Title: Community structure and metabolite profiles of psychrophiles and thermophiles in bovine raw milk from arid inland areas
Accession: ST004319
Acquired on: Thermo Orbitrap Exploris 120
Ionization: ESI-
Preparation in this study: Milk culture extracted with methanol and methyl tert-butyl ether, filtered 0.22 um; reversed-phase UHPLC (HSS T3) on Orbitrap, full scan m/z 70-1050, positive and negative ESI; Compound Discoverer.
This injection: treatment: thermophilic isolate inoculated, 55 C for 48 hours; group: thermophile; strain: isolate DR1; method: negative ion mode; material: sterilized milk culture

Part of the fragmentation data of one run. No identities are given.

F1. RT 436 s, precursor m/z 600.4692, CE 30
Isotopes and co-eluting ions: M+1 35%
   peak_mz     Height
   66.7201          5
  600.4686        100

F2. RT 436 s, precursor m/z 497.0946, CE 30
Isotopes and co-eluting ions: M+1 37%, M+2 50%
   peak_mz     Height
   59.9847         33
   74.9270         34
  100.9343        100
  103.1084         34
  149.9707         31
  255.2348         79
  256.2370         62

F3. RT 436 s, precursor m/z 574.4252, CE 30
   peak_mz     Height
   80.9655          6
  239.2025        100
  240.2060         36
  241.2183         25
  333.2118         60
  334.2148         11
  574.4285          9

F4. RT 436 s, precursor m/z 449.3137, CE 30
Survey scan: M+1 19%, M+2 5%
   peak_mz     Height
  139.8216         12
  144.0889         16
  271.0335         21
  353.3472         31
  391.2158        100

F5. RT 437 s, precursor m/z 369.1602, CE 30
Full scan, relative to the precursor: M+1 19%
   peak_mz     Height
  168.9903        100
  212.2163         26
  323.3348         87
  364.7885         31

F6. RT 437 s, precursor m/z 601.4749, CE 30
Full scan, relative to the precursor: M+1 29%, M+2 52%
   peak_mz     Height
   80.9656          2
   85.0321          1
   96.9605          2
  239.2012          2
  241.2177          3
  253.2198          1
  283.2657          2
  511.1686          4
  512.1710          1
  521.4924          1
  553.3287          1
  554.5269          1
  601.4681        100

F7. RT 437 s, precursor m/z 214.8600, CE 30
   peak_mz     Height
  114.9346         19
  116.9288         16
  134.0073          6
  197.8572        100
  214.8600        100

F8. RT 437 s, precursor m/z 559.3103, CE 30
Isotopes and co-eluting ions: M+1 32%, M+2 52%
   peak_mz     Height
  227.2026        100
  232.8800          6
  329.1952          6
  391.2362         33

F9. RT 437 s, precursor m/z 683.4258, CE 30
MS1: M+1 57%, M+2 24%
   peak_mz     Height
  505.3224        100
  506.3243         13

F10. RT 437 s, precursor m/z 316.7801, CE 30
   peak_mz     Height
  116.9291        100
  216.8550         24
  233.1045         36
  259.1201         87
  299.7778         27
  300.7806          4
  301.1675         18
  316.7795         16

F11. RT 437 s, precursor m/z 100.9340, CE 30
   peak_mz     Height
   73.0299          2
   79.9994          1
  100.9340        100

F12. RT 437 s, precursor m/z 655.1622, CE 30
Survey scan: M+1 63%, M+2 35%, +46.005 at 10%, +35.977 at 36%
   peak_mz     Height
   91.0225         23
  116.9287         14
  126.9793          6
  165.0414         11
  223.0285         13
  255.2346         12
  267.2336          7
  306.9575          8
  309.3189         14
  355.3262         15
  388.9690         89
  389.9689         88
  390.2701         10
  390.9663        100
  398.3669         26
  410.3666         14
  503.0588         14
  504.0578         27
  505.0544         47
  523.2444         11
  529.1796          8
  608.5644         11
